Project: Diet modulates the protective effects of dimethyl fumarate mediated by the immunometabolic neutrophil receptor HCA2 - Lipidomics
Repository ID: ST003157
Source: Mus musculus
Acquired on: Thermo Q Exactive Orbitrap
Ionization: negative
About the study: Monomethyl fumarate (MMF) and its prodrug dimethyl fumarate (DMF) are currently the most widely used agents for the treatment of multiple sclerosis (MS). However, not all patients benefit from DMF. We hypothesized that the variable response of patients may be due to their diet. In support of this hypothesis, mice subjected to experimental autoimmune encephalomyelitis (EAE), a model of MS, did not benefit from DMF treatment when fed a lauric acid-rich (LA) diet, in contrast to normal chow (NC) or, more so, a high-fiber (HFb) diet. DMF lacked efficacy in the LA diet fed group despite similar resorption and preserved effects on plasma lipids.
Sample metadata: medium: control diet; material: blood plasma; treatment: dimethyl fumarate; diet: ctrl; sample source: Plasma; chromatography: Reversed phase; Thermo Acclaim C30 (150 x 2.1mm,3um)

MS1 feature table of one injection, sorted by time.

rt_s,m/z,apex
980,1056.7451,8.8e4
980,695.5980,8.2e4
980,668.5793,7.4e4
980,891.6941,7.3e4
980,960.5601,6.5e4
980,892.5707,5.8e4
980,810.6866,4.9e4
980,1010.6789,4.8e4
980,498.7860,4.8e4
980,1028.5457,4.2e4
980,676.3988,4.2e4
981,832.6248,4.6e5
981,924.6740,1.5e5
981,384.9361,4.9e4
981,634.6167,4.1e4
983,1510.9420,7.2e4
983,673.8777,4.5e4
983,1058.6700,4.2e4
985,922.6954,3.3e5
985,820.6485,1.7e5
985,870.6267,6.2e4
985,990.6816,5.8e4
985,852.6143,4.1e4
986,784.6266,2.0e5
986,510.8829,6.5e4
986,537.9023,5.0e4
988,723.5973,4.6e5
988,791.5847,2.2e5
988,942.5866,1.5e5
988,859.5744,1.2e5
988,1010.5745,1.1e5
988,1078.5612,9.5e4
988,927.5602,8.0e4
988,995.5492,6.9e4
988,1214.5361,5.8e4
988,1063.5373,5.7e4
988,1131.5238,4.9e4
988,996.7477,4.8e4
988,778.5820,4.1e4
988,666.6438,4.0e4
